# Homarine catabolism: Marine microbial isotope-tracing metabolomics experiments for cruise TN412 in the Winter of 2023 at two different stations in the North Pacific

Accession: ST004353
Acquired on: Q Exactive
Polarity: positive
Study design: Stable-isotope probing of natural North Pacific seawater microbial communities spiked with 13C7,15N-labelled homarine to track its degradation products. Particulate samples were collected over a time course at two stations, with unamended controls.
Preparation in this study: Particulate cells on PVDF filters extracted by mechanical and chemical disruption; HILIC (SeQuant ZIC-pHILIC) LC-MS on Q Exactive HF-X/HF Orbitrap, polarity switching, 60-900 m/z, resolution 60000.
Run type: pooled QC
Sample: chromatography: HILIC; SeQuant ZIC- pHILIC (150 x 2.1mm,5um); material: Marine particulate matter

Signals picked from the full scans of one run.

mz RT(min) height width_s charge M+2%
235.130 7.52 2.4e5 3 - -
96.056 7.52 2.4e5 5 - -
196.108 7.52 2.3e5 4 - -
141.051 7.52 2.3e5 47 1 -
173.082 7.52 2.3e5 5 - -
183.088 7.52 2.3e5 3 - -
150.066 7.52 2.2e5 4 - -
246.135 7.52 2.2e5 5 - -
180.088 7.52 2.2e5 9 - -
171.088 7.52 2.2e5 3 - -
250.130 7.52 2.1e5 3 - -
229.120 7.52 2.1e5 5 - -
247.130 7.52 2.1e5 7 - -
223.119 7.52 2.0e5 4 - -
127.098 7.52 2.0e5 3 - -
168.077 7.52 2.0e5 9 - -
141.066 7.52 2.0e5 9 - -
221.115 7.52 1.9e5 4 - -
243.135 7.52 1.9e5 3 - -
244.119 7.52 1.8e5 5 - -
219.124 7.52 1.8e5 3 - -
123.056 7.52 1.8e5 8 - -
177.077 7.52 1.8e5 3 - -
100.087 7.52 1.7e5 5 - -
191.104 7.52 1.7e5 3 - -
135.067 7.52 1.7e5 8 - -
192.088 7.52 1.6e5 9 - -
241.120 7.52 1.6e5 3 - -
236.114 7.52 1.6e5 10 - -
226.130 7.52 1.6e5 3 - -
138.077 7.52 1.6e5 7 - -
186.124 7.52 1.6e5 5 - -
150.078 7.52 1.6e5 8 - -
107.061 7.52 1.6e5 4 - -
273.146 7.52 1.5e5 4 - -
71.061 7.52 1.5e5 9 - -
230.140 7.52 1.5e5 5 - -
120.056 7.52 1.4e5 8 - -
142.061 7.52 1.4e5 10 - -
121.076 7.52 1.4e5 6 - -
111.067 7.52 1.4e5 8 - -
258.146 7.52 1.4e5 7 - -
155.082 7.52 1.3e5 7 - -
217.108 7.52 1.3e5 4 - -
141.102 7.52 1.3e5 5 - -
225.135 7.52 1.3e5 3 - -
69.045 7.52 1.3e5 8 - -
198.124 7.52 1.2e5 5 - -
228.124 7.52 1.2e5 10 - -
248.115 7.52 1.1e5 3 - -
246.146 7.52 1.1e5 5 - -
141.114 7.52 1.1e5 4 - -
257.151 7.52 9.4e4 8 - -
202.922 7.52 9.2e4 4 - -
94.546 7.52 9.1e4 17 - -
160.087 7.52 8.7e4 6 - -
103.051 7.52 8.1e4 7 - -
235.119 7.52 7.7e4 7 - -
114.055 7.52 7.3e4 14 - -
210.124 7.52 7.2e4 10 - -
137.984 7.52 7.2e4 13 - -
234.099 7.52 6.4e4 5 - -
239.150 7.52 6.0e4 10 - -
143.118 7.52 5.4e4 5 - -
401.125 7.54 1.4e5 8 - -
77.073 7.54 1.4e5 13 - -
384.110 7.54 8.2e4 18 - -
184.064 7.55 3.1e5 13 - -
437.162 7.55 5.4e4 11 - -
88.051 7.57 6.0e4 11 - -
86.097 7.60 3.0e5 19 - -
72.045 7.60 5.5e4 7 - -
191.139 7.62 6.4e4 15 - -
88.076 7.65 3.7e5 5 - -
113.048 7.65 1.1e5 6 - -
134.033 7.66 2.4e5 9 - -
113.110 7.66 1.4e5 25 - -
95.025 7.68 1.5e5 449 - -
140.107 7.68 5.1e4 15 - -
160.097 7.71 2.1e5 14 - -
130.086 7.74 9.8e4 17 - -
182.067 7.75 3.3e5 16 1 -
152.071 7.75 2.9e5 15 1 -
172.116 7.75 2.3e5 211 - -
106.087 7.75 1.9e5 19 - -
71.061 7.79 6.1e4 10 - -
102.067 7.80 3.3e5 8 - -
113.071 7.80 2.6e5 9 - -
166.098 7.80 2.0e5 9 - -
141.077 7.80 2.0e5 8 - -
100.051 7.80 1.9e5 6 - -
114.067 7.80 1.9e5 6 - -
150.103 7.80 1.6e5 5 - -
116.082 7.80 1.5e5 7 - -
89.072 7.80 1.4e5 7 - -
115.087 7.80 1.3e5 6 - -
145.097 7.80 1.2e5 7 - -
131.082 7.80 1.2e5 6 - -
234.135 7.80 1.1e5 6 - -
123.056 7.80 1.0e5 7 - -
138.078 7.80 9.8e4 8 - -
195.088 7.80 9.5e4 10 - -
180.088 7.80 9.2e4 4 - -
168.077 7.80 8.7e4 7 - -
259.131 7.80 8.5e4 6 - -
135.067 7.80 8.0e4 7 - -
153.114 7.80 8.0e4 6 - -
236.114 7.80 7.5e4 7 - -
144.077 7.80 7.4e4 9 - -
235.130 7.80 7.2e4 7 - -
221.115 7.80 7.0e4 7 - -
221.104 7.80 7.0e4 6 - -
244.131 7.80 5.6e4 4 - -
243.135 7.80 5.4e4 8 - -
154.098 7.82 4.3e5 5 - -
123.067 7.82 4.2e5 5 - -
179.093 7.82 3.9e5 6 - -
149.082 7.82 3.6e5 5 - -
163.098 7.82 3.5e5 5 - -
99.067 7.82 3.4e5 5 - -
126.066 7.82 3.4e5 6 - -
84.056 7.82 3.3e5 9 - -
155.093 7.82 3.2e5 5 - -
167.093 7.82 3.0e5 5 - -
164.093 7.82 2.9e5 5 - -
170.093 7.82 2.8e5 5 - -
152.082 7.82 2.8e5 6 - -
194.104 7.82 2.7e5 5 - -
193.109 7.82 2.7e5 6 - -
139.098 7.82 2.7e5 5 - -
178.109 7.82 2.6e5 5 - -
181.109 7.82 2.6e5 5 - -
111.092 7.82 2.6e5 5 - -
165.114 7.82 2.5e5 9 - -
175.098 7.82 2.5e5 5 - -
169.109 7.82 2.5e5 6 - -
208.120 7.82 2.5e5 6 - -
138.066 7.82 2.4e5 8 - -
108.056 7.82 2.4e5 7 - -
220.120 7.82 2.4e5 5 - -
117.066 7.82 2.4e5 6 - -
109.076 7.82 2.2e5 5 - -
202.109 7.82 2.2e5 6 - -
126.103 7.82 2.1e5 5 - -
148.087 7.82 2.1e5 5 - -
161.082 7.82 2.1e5 5 - -
176.093 7.82 2.0e5 5 - -
156.077 7.82 1.9e5 6 - -
206.104 7.82 1.9e5 5 - -
217.120 7.82 1.9e5 6 - -
138.103 7.82 1.9e5 6 - -
127.087 7.82 1.8e5 6 - -
177.114 7.82 1.7e5 5 - -
232.120 7.82 1.7e5 6 - -
205.109 7.82 1.7e5 5 - -
165.077 7.82 1.6e5 6 - -
191.093 7.82 1.6e5 5 - -
197.104 7.82 1.6e5 6 - -
164.082 7.82 1.6e5 5 - -
188.093 7.82 1.6e5 5 - -
134.071 7.82 1.5e5 6 - -
168.113 7.82 1.5e5 6 - -
216.125 7.82 1.4e5 5 - -
130.098 7.82 1.4e5 6 - -
113.082 7.82 1.4e5 7 - -
218.104 7.82 1.4e5 6 - -
153.077 7.82 1.4e5 8 - -
247.131 7.82 1.3e5 6 - -
192.124 7.82 1.3e5 22 - -
189.114 7.82 1.3e5 5 - -
183.124 7.82 1.3e5 6 - -
96.056 7.82 1.3e5 6 - -
111.067 7.82 1.2e5 6 - -
152.093 7.82 1.2e5 7 - -
173.082 7.82 1.1e5 6 - -
146.093 7.82 1.1e5 4 - -
178.098 7.82 1.1e5 6 - -
187.098 7.82 1.1e5 5 - -
209.103 7.82 1.1e5 5 - -
182.093 7.82 1.1e5 7 - -
222.135 7.82 1.1e5 5 - -
184.108 7.82 1.1e5 6 - -
233.115 7.82 1.1e5 6 - -
142.098 7.82 1.1e5 7 - -
124.051 7.82 1.0e5 7 - -
203.104 7.82 1.0e5 5 - -
158.093 7.82 1.0e5 4 - -
195.124 7.82 1.0e5 6 - -
196.120 7.82 9.8e4 6 - -
171.088 7.82 9.7e4 4 - -
192.088 7.82 9.2e4 5 - -
142.061 7.82 9.1e4 6 - -
196.108 7.82 8.9e4 7 - -
229.120 7.82 8.7e4 7 - -
238.130 7.82 8.6e4 5 - -
205.120 7.82 8.5e4 4 - -
185.104 7.82 8.4e4 5 - -
182.104 7.82 8.4e4 6 - -
107.061 7.82 8.2e4 7 - -
231.135 7.82 8.1e4 6 - -
